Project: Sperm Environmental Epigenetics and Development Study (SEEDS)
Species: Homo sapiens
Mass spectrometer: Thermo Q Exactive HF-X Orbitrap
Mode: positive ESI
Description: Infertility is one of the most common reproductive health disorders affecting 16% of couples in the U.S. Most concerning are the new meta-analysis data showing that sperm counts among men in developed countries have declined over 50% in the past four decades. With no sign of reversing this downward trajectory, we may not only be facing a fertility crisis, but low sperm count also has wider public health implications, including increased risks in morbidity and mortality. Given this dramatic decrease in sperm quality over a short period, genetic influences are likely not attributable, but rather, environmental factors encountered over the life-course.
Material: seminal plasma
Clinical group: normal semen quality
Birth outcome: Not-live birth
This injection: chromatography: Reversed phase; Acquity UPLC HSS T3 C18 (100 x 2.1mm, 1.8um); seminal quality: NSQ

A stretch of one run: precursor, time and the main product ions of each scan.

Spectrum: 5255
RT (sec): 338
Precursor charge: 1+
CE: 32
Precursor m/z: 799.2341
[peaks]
110.071(30)
157.005(12)
177.944(12)
781.208(27)
799.234(999)

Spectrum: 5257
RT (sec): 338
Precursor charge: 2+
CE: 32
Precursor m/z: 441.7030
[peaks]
70.065(71)
72.081(105)
185.103(35)
186.124(89)
214.119(59)
226.593(86)
298.639(39)
338.160(47)
338.652(176)
339.150(69)
347.166(700)
347.664(286)
351.138(59)
359.667(46)
368.177(372)
368.674(182)
369.154(40)
377.182(672)
377.682(209)
432.699(82)
433.192(104)
441.703(999)

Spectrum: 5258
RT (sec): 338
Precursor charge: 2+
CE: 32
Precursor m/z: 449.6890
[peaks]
70.065(106)
72.081(366)
112.087(83)
185.103(103)
186.125(249)
332.131(72)
341.139(89)
343.134(88)
355.154(75)
376.168(184)
376.660(108)
377.152(85)
379.106(104)
385.167(285)
385.665(81)
397.683(407)
398.188(208)
405.658(226)
406.158(74)
440.681(180)
441.176(127)
449.689(999)

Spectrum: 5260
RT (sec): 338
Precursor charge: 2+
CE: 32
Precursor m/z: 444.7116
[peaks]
72.081(76)
84.044(33)
84.081(31)
87.055(93)
88.039(29)
110.072(52)
170.043(27)
186.124(40)
371.182(122)
371.685(51)
380.190(311)
380.693(71)
412.681(27)
426.677(60)
434.710(133)
435.209(36)
435.690(95)
436.211(117)
444.711(999)
464.214(33)
677.359(89)
719.384(56)

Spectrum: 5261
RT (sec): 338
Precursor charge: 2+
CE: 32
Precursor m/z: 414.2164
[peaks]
70.065(143)
72.081(999)
88.039(604)
127.087(133)
141.102(155)
168.114(244)
169.095(190)
183.113(119)
186.124(138)
187.108(447)
209.129(159)
251.140(127)
287.135(133)
306.181(140)
370.700(580)
371.201(180)
403.229(316)
405.705(155)
514.263(209)
532.271(285)
595.316(167)
740.392(132)

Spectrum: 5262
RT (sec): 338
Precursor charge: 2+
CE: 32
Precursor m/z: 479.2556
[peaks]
84.044(150)
84.081(526)
110.071(392)
120.080(87)
129.102(490)
130.049(86)
195.087(164)
203.102(105)
276.155(111)
304.153(203)
314.133(112)
396.723(301)
397.222(139)
405.727(105)
442.264(154)
461.244(104)
470.251(766)
470.756(282)
479.253(999)
527.281(87)
607.283(103)
646.328(101)

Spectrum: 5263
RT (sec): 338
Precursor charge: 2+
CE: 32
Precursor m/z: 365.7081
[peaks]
55.055(52)
70.065(379)
72.081(999)
88.040(47)
112.087(53)
115.087(44)
171.149(551)
183.114(59)
198.148(32)
199.144(146)
201.124(85)
229.156(51)
239.150(45)
274.188(57)
287.137(82)
385.219(35)
387.165(43)
403.230(198)
501.208(115)
532.274(393)
533.270(67)
631.335(95)

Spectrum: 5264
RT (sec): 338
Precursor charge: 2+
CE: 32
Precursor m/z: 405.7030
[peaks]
70.065(99)
72.081(316)
84.044(68)
110.071(103)
112.087(65)
152.071(164)
175.119(81)
183.114(76)
197.092(120)
201.125(102)
205.134(99)
251.139(259)
261.123(135)
274.186(100)
279.134(550)
287.136(100)
341.184(243)
341.685(73)
403.229(271)
405.704(999)
532.271(334)
533.278(78)

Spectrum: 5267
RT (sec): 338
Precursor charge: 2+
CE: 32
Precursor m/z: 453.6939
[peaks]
70.066(192)
72.081(774)
84.081(312)
86.097(430)
87.056(920)
110.072(427)
185.103(201)
186.126(335)
201.124(668)
214.121(184)
239.154(177)
371.161(262)
380.169(232)
388.667(213)
417.672(222)
421.687(292)
426.674(644)
427.175(352)
435.685(999)
436.188(406)
444.190(215)
453.690(455)

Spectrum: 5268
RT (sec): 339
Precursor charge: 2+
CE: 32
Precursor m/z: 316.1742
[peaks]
55.055(91)
70.066(79)
72.081(999)
84.081(55)
86.097(83)
102.055(85)
116.071(202)
129.103(77)
173.130(83)
175.120(63)
183.114(111)
201.124(308)
229.119(119)
274.188(81)
287.136(71)
302.058(56)
306.693(48)
316.179(50)
403.229(441)
404.238(63)
532.275(329)
533.270(55)

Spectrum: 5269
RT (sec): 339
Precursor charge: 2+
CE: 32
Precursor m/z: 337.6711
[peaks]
52.798(199)
72.081(456)
84.044(225)
84.081(237)
86.097(525)
87.055(372)
88.039(430)
102.054(270)
110.071(270)
133.060(836)
187.071(254)
192.033(999)
218.868(449)
230.864(184)
237.123(211)
259.093(422)
266.067(276)
302.800(186)
308.898(204)
310.060(278)
322.923(307)
354.163(236)

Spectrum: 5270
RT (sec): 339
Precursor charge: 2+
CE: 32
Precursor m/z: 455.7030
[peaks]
70.065(136)
72.081(114)
84.045(178)
84.081(295)
86.097(230)
87.055(230)
88.039(257)
110.071(803)
129.103(147)
156.077(999)
201.126(118)
297.185(116)
315.190(238)
391.184(146)
443.555(135)
449.232(263)
449.563(215)
449.896(125)
455.703(612)
498.733(131)
507.244(333)
507.745(186)

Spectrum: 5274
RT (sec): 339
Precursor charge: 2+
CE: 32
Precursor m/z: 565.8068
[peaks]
84.045(603)
84.081(312)
86.096(235)
101.071(211)
102.055(119)
105.066(140)
110.072(999)
111.074(119)
120.081(662)
121.084(184)
129.103(588)
136.076(175)
147.077(130)
201.123(136)
216.099(198)
231.114(291)
232.115(121)
249.125(121)
527.259(181)
527.756(138)
600.793(143)
708.835(207)

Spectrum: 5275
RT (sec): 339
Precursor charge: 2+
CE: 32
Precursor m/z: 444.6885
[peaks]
70.065(278)
72.081(311)
84.045(694)
84.081(537)
86.097(211)
87.056(439)
88.039(570)
102.055(221)
110.072(999)
129.102(573)
133.061(255)
201.124(278)
315.196(248)
371.183(382)
380.188(858)
426.682(189)
427.186(190)
433.210(258)
434.708(300)
436.202(275)
545.782(203)
677.354(291)

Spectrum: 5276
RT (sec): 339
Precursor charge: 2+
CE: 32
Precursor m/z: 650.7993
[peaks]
110.071(246)
129.103(45)
156.102(60)
201.123(370)
253.092(99)
368.122(46)
421.716(105)
462.245(61)
479.231(115)
479.733(48)
536.742(177)
537.248(65)
577.276(44)
590.344(93)
593.286(120)
593.787(57)
641.796(115)
642.287(76)
650.801(999)
705.374(73)
842.428(65)
1072.475(53)

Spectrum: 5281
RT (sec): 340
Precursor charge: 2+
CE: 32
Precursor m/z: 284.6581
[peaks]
86.097(999)
87.100(34)
91.054(64)
110.071(282)
130.050(24)
138.052(32)
147.077(23)
156.077(710)
156.100(17)
157.079(41)
159.076(26)
187.072(26)
188.068(156)
251.150(26)
259.076(36)
269.159(80)
284.658(31)
302.063(18)
340.198(32)
437.218(20)
455.224(267)
456.233(60)

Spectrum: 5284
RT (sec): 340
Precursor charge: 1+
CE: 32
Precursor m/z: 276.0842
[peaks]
84.081(171)
99.079(86)
113.021(121)
158.060(205)
179.008(68)
276.087(999)

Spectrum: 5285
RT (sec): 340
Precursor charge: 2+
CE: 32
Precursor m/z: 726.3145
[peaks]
110.071(327)
129.102(325)
159.078(37)
187.072(71)
195.084(51)
217.082(32)
256.144(57)
284.150(35)
338.134(35)
420.209(41)
606.276(56)
633.280(52)
661.275(60)
673.796(90)
674.295(58)
711.330(46)
717.319(40)
718.296(38)
726.318(999)
791.365(43)
961.379(58)
1032.423(68)

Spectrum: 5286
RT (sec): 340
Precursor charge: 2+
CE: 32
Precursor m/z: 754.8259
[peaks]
110.071(234)
125.071(31)
129.103(150)
136.076(44)
141.067(41)
163.071(50)
182.081(28)
187.071(31)
477.230(30)
633.284(48)
634.778(46)
661.270(45)
662.295(28)
673.793(61)
674.297(30)
745.838(41)
754.826(999)
848.359(46)
930.393(29)
961.407(30)
987.445(33)
1032.424(41)

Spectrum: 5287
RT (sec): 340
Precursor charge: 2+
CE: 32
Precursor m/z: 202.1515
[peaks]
55.054(363)
72.081(999)
84.045(359)
84.960(305)
85.493(221)
91.054(379)
137.101(357)
144.109(592)
156.038(221)
158.108(700)
160.014(465)
170.991(307)
173.986(295)
174.052(650)
174.089(374)
184.141(262)
189.001(806)
193.146(408)
226.121(320)
260.164(250)
314.210(309)
331.237(484)

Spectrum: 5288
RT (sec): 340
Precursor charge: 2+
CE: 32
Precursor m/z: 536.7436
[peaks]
84.044(85)
84.081(129)
86.096(99)
110.071(705)
112.112(50)
129.102(108)
253.095(120)
357.668(83)
368.121(61)
421.715(177)
422.220(64)
462.248(86)
472.698(107)
479.229(101)
479.728(67)
483.145(71)
527.744(146)
528.239(89)
536.745(999)
577.277(63)
590.347(111)
705.366(122)

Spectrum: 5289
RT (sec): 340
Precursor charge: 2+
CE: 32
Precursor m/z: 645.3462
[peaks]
101.071(79)
102.056(40)
110.072(352)
129.067(37)
129.102(132)
130.051(79)
133.061(66)
147.077(79)
185.093(45)
185.166(102)
195.080(36)
203.104(34)
213.162(46)
431.272(51)
442.277(44)
460.279(70)
470.238(35)
587.836(42)
636.346(100)
636.840(82)
645.347(999)
748.625(42)

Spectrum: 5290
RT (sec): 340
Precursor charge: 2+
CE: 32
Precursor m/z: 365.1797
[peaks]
70.065(62)
86.096(37)
91.055(37)
157.991(68)
165.971(44)
189.996(30)
208.006(74)
216.011(49)
230.027(44)
232.041(192)
233.038(48)
234.021(909)
261.032(44)
273.032(79)
274.038(46)
275.046(456)
293.058(247)
302.812(26)
307.037(999)
319.036(213)
336.933(30)
342.713(96)

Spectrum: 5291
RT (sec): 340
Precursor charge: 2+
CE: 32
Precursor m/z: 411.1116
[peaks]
75.995(113)
84.081(542)
90.441(120)
103.724(117)
110.071(280)
115.981(129)
129.102(211)
136.075(252)
138.091(532)
139.097(234)
152.107(947)
153.113(243)
160.777(118)
411.113(999)
421.014(163)
542.580(146)
799.222(449)
800.214(183)

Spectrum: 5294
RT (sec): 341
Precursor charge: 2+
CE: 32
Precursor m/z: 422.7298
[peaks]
60.272(119)
72.081(595)
103.683(129)
120.081(454)
127.087(270)
141.103(220)
168.298(142)
169.099(182)
186.123(999)
214.119(348)
231.112(208)
351.240(316)
403.229(289)
405.278(182)
474.598(134)
631.339(540)
632.337(212)

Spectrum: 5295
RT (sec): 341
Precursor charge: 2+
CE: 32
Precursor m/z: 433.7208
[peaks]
70.065(76)
84.080(85)
86.096(333)
88.039(124)
110.071(523)
129.102(89)
141.103(123)
156.102(136)
183.114(73)
201.124(999)
253.093(108)
302.779(58)
421.715(171)
433.723(157)
462.241(54)
472.693(92)
479.227(95)
527.737(122)
536.744(669)
537.242(90)
577.275(69)
590.333(54)

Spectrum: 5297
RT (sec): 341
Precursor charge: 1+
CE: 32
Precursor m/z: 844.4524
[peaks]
72.081(514)
73.973(244)
110.072(473)
186.125(643)
214.119(392)
229.117(306)
840.448(246)
844.445(999)

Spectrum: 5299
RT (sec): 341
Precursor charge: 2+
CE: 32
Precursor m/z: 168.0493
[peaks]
55.935(107)
71.929(215)
72.937(208)
75.935(137)
89.940(193)
90.948(422)
91.054(999)
102.948(421)
104.963(219)
105.935(153)
106.943(286)
107.950(132)
108.959(440)
138.039(207)
138.530(111)
140.002(149)
142.018(169)
152.036(159)
158.013(168)
161.042(106)
185.024(109)
203.034(244)

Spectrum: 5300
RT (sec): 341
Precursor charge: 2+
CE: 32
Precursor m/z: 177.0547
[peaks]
72.937(84)
84.960(999)
91.054(407)
100.958(122)
102.970(96)
114.984(79)
117.033(150)
130.980(168)
132.995(161)
138.040(113)
138.531(77)
144.995(90)
145.028(825)
147.537(93)
149.060(82)
152.037(156)
158.975(78)
159.046(88)
161.041(170)
177.054(442)
185.022(79)
203.035(145)

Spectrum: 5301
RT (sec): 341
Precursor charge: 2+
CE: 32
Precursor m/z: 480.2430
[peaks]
70.065(44)
72.081(488)
87.055(41)
88.039(124)
112.087(36)
115.087(35)
127.087(149)
141.102(185)
169.097(197)
186.124(999)
187.109(68)
214.119(301)
215.100(45)
239.150(83)
241.131(35)
259.092(39)
416.178(40)
532.273(289)
533.276(55)
647.300(128)
746.369(249)
747.370(71)

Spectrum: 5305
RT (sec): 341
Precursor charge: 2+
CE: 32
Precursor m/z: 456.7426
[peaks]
84.081(76)
86.096(350)
88.039(72)
110.071(613)
120.082(62)
129.102(149)
141.103(77)
156.102(68)
183.112(85)
201.123(999)
202.126(74)
229.119(181)
248.158(110)
266.162(139)
344.144(79)
385.219(66)
399.229(75)
437.216(52)
447.736(57)
456.743(419)
565.306(56)
684.367(137)

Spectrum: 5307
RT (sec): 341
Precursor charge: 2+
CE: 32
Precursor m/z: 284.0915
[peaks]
84.045(69)
86.096(229)
91.054(999)
110.072(108)
130.050(265)
147.077(311)
156.077(199)
166.050(86)
185.023(71)
188.068(136)
202.561(65)
203.032(85)
225.071(352)
259.076(631)
260.072(66)
275.209(227)
277.085(132)
284.096(141)
286.012(117)
321.076(144)
405.142(77)
449.132(68)

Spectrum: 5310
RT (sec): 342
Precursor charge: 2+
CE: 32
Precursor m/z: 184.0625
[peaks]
56.965(50)
91.054(999)
92.058(65)
122.019(55)
124.007(56)
129.034(44)
138.039(170)
138.530(184)
140.002(140)
142.019(122)
147.045(90)
147.536(179)
152.037(480)
152.528(137)
158.013(145)
161.042(557)
161.535(100)
170.046(173)
203.035(388)
221.046(96)
258.043(51)
276.055(75)

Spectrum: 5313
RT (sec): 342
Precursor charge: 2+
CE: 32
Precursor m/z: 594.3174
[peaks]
84.044(419)
84.081(366)
86.096(501)
102.055(217)
110.071(619)
129.102(684)
130.051(197)
140.071(282)
147.077(285)
201.124(175)
203.102(799)
205.102(160)
215.140(194)
226.119(208)
231.099(999)
243.142(312)
257.126(164)
360.140(521)
473.228(203)
517.274(256)
616.341(470)
715.398(277)

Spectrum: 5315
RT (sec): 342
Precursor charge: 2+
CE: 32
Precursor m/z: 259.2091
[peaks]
58.065(224)
84.044(168)
84.081(240)
85.028(317)
86.032(142)
97.991(81)
98.097(78)
112.112(372)
130.050(77)
142.018(143)
144.625(117)
148.061(86)
192.030(122)
200.100(80)
213.163(141)
218.868(64)
241.079(72)
250.696(999)
251.197(221)
277.086(153)
389.281(227)
460.354(73)

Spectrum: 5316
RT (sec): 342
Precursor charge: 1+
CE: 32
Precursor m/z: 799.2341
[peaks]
110.072(24)
602.412(13)
781.223(15)
799.234(999)

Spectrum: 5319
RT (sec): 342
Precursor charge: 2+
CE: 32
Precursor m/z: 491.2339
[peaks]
72.081(59)
127.087(13)
141.101(20)
169.098(27)
186.124(118)
214.119(43)
239.151(28)
353.183(14)
362.191(30)
378.212(25)
403.227(21)
403.711(14)
426.712(127)
427.214(42)
450.197(46)
482.719(43)
483.223(15)
491.234(999)
532.275(73)
533.279(17)
830.432(15)
959.490(19)

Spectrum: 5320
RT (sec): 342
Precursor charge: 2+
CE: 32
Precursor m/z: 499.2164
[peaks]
70.066(47)
72.081(75)
186.124(111)
214.118(55)
331.645(97)
340.158(349)
340.658(107)
351.137(65)
352.654(61)
361.169(311)
361.669(113)
370.174(106)
377.152(47)
394.172(48)
425.692(86)
426.189(60)
434.695(206)
435.197(74)
490.211(115)
490.708(139)
491.207(44)
499.217(999)

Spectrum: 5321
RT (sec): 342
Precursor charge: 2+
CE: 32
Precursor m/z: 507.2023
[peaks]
72.081(806)
112.087(143)
127.087(175)
141.101(221)
169.098(192)
185.104(153)
186.124(999)
214.120(336)
369.156(445)
369.656(144)
410.148(143)
419.673(159)
433.203(439)
433.678(432)
434.185(251)
455.197(909)
455.699(384)
482.139(204)
498.199(250)
498.693(215)
507.202(956)
581.198(244)

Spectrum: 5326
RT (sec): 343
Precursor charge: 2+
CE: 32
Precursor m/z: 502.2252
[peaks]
72.081(68)
87.056(81)
110.072(46)
186.124(65)
236.140(37)
364.178(68)
373.185(43)
378.211(40)
428.698(97)
429.199(41)
437.704(134)
438.204(72)
450.197(89)
475.189(69)
484.193(181)
484.696(109)
493.215(128)
493.712(128)
502.225(999)
506.237(36)
663.349(45)
705.369(43)

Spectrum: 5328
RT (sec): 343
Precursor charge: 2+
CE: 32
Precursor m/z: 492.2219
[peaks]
70.065(126)
72.081(698)
127.087(130)
141.102(193)
169.097(214)
186.124(981)
187.126(171)
214.119(325)
239.151(186)
362.696(195)
404.223(160)
418.698(188)
426.718(170)
427.215(999)
427.719(247)
450.194(254)
451.198(236)
483.224(529)
483.717(253)
532.276(302)
533.274(404)
960.491(266)

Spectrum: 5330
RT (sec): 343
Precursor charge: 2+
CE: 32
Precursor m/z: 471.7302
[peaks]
70.065(107)
72.081(999)
88.039(445)
127.087(163)
141.102(189)
168.113(237)
169.096(194)
186.124(329)
187.107(607)
197.091(106)
215.102(190)
239.150(151)
268.165(120)
428.214(539)
428.717(170)
433.203(116)
471.733(278)
514.262(126)
532.272(325)
647.301(215)
728.358(202)
855.414(124)

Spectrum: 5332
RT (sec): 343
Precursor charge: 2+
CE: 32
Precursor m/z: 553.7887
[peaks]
84.045(500)
86.097(377)
101.071(333)
110.072(364)
132.102(138)
197.129(146)
242.150(211)
243.134(221)
268.140(305)
360.181(121)
388.172(201)
405.200(173)
415.209(111)
424.215(187)
432.727(144)
488.242(471)
488.740(290)
518.284(167)
545.278(309)
545.780(123)
553.791(999)
847.417(182)

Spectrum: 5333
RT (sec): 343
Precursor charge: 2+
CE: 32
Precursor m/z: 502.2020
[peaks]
72.081(496)
87.055(479)
110.072(566)
186.125(317)
236.140(225)
278.155(227)
352.200(223)
364.178(422)
373.185(221)
378.212(317)
428.699(479)
437.704(999)
438.207(300)
450.197(515)
475.188(341)
484.192(931)
484.695(468)
493.212(764)
493.713(602)
496.991(281)
663.330(314)
705.372(258)

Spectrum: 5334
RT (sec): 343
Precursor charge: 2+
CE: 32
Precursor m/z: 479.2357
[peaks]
72.081(389)
84.044(79)
84.081(668)
88.039(91)
102.055(141)
127.087(96)
129.102(999)
130.086(241)
141.102(165)
147.113(212)
169.097(162)
186.124(881)
187.107(112)
204.134(297)
214.119(253)
240.135(142)
275.171(244)
374.240(95)
532.273(348)
583.308(88)
647.299(164)
746.369(323)

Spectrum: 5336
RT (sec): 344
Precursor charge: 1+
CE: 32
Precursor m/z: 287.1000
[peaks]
123.052(93)
151.047(46)
152.033(36)
270.075(156)
287.099(999)

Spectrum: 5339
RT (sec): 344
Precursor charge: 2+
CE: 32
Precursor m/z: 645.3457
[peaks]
101.071(186)
110.071(999)
129.102(451)
130.050(436)
133.061(162)
147.077(388)
156.076(139)
173.129(193)
197.130(118)
201.123(192)
244.093(103)
431.273(107)
442.276(133)
468.751(110)
470.241(350)
470.742(143)
636.341(642)
636.840(360)
641.058(92)
794.396(94)
803.409(161)
803.894(111)

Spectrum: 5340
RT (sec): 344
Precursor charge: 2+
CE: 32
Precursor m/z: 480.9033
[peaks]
72.081(390)
87.056(45)
88.040(98)
127.087(158)
141.102(185)
169.098(151)
186.086(43)
186.124(999)
187.128(60)
214.119(317)
239.152(77)
259.092(45)
403.230(39)
416.176(46)
433.207(38)
532.272(400)
533.279(100)
647.302(187)
648.303(57)
746.371(360)
747.369(132)
855.417(37)

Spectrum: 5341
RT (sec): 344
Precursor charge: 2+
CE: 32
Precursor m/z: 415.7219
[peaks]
70.065(50)
72.081(573)
87.055(61)
88.039(132)
127.087(162)
141.102(214)
169.097(218)
175.119(50)
186.124(999)
187.109(67)
214.118(251)
239.150(99)
256.178(52)
274.188(185)
287.135(106)
304.162(46)
398.697(68)
403.230(551)
404.230(75)
518.256(189)
617.326(386)
618.326(97)

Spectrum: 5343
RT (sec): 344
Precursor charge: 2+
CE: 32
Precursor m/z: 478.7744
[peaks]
72.081(48)
84.045(34)
84.081(361)
86.097(31)
102.055(67)
110.071(36)
120.082(35)
129.102(489)
130.087(121)
140.070(28)
147.113(106)
186.125(52)
204.134(162)
240.134(72)
275.171(137)
374.241(53)
469.769(33)
478.774(999)
487.324(45)
565.304(57)
583.302(47)
682.374(27)

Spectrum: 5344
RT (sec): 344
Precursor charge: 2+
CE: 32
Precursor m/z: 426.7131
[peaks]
70.065(21)
72.081(73)
86.097(17)
110.071(20)
169.097(19)
175.120(23)
186.124(105)
214.118(43)
239.151(26)
274.188(78)
287.134(28)
353.189(18)
362.192(162)
362.692(41)
378.211(31)
403.230(109)
404.225(17)
418.198(24)
426.713(999)
450.197(63)
701.405(25)
830.443(34)

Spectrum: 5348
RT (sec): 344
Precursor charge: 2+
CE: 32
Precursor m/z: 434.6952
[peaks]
70.065(176)
72.081(90)
86.096(61)
110.071(96)
142.047(301)
158.044(152)
186.124(88)
201.123(82)
290.085(252)
316.066(110)
331.643(104)
340.158(443)
340.658(135)
351.133(77)
361.169(350)
361.665(139)
370.174(654)
370.675(144)
425.690(70)
426.184(86)
434.695(999)
537.237(58)

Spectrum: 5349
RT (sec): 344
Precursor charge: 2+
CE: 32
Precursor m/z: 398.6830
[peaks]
70.065(287)
72.081(999)
84.044(743)
86.096(344)
110.072(492)
130.050(614)
136.088(437)
147.076(508)
152.070(524)
164.081(438)
197.092(398)
201.122(256)
251.140(710)
274.187(425)
277.166(363)
279.130(461)
287.135(224)
334.175(879)
334.677(214)
394.158(311)
403.231(695)
518.255(424)

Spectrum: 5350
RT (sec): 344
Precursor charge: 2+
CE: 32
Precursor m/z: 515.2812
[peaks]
72.081(340)
84.044(222)
84.081(210)
86.096(999)
101.071(102)
102.055(137)
110.072(185)
129.102(294)
131.118(201)
133.060(97)
140.070(122)
203.103(198)
215.140(86)
231.097(158)
242.150(121)
515.281(95)
578.276(90)
605.991(159)
606.324(161)
622.845(124)
643.008(152)
643.332(107)

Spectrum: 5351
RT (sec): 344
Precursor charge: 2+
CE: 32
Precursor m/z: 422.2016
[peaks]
70.029(225)
70.065(999)
72.081(188)
84.045(58)
84.081(82)
87.056(72)
88.040(106)
110.072(93)
115.050(63)
185.056(68)
186.124(237)
214.120(65)
229.157(334)
255.111(56)
348.146(57)
399.199(71)
501.205(80)
532.273(67)
598.237(87)
614.324(63)
615.253(161)
631.337(152)

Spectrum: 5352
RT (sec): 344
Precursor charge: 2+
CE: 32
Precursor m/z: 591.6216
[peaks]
84.045(262)
84.081(273)
86.096(207)
101.071(127)
102.055(64)
110.072(999)
111.074(70)
129.066(80)
129.103(639)
130.050(67)
136.075(178)
147.077(79)
156.077(70)
201.123(114)
237.125(131)
240.098(64)
402.182(66)
571.619(60)
577.623(145)
581.782(120)
582.274(183)
582.773(73)

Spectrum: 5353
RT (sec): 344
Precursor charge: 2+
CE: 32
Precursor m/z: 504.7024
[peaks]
70.065(154)
72.081(610)
84.044(634)
84.081(510)
86.096(655)
88.039(189)
101.071(190)
110.071(999)
120.081(165)
129.066(157)
129.102(712)
141.102(195)
169.097(140)
186.123(487)
201.123(620)
214.119(158)
478.114(142)
542.788(142)
596.321(146)
596.656(129)
649.841(362)
650.348(238)

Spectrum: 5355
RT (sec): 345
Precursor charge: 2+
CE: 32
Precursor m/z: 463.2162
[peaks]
70.065(169)
72.081(306)
84.045(241)
84.081(272)
86.096(317)
88.040(122)
110.071(579)
129.101(208)
130.049(124)
152.071(98)
201.123(368)
251.141(178)
279.134(217)
308.710(83)
398.698(106)
463.210(999)
493.766(100)
532.270(138)
647.299(204)

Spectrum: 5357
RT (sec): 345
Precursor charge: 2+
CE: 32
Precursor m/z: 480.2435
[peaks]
71.377(38)
72.081(388)
88.039(101)
89.903(42)
127.086(117)
141.102(164)
169.097(175)
186.124(999)
214.119(301)
215.103(42)
239.149(81)
313.187(49)
431.031(47)
532.269(406)
533.273(84)
647.305(209)
746.368(395)
747.367(126)

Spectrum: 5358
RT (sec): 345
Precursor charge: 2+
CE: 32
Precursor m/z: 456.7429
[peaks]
70.065(104)
84.044(433)
84.081(128)
86.096(609)
88.039(132)
101.071(79)
110.071(577)
129.103(182)
141.102(77)
156.103(82)
183.113(61)
201.124(999)
202.126(77)
229.118(163)
248.158(80)
251.150(57)
266.161(105)
385.217(71)
428.467(77)
447.739(65)
456.743(357)
684.364(128)
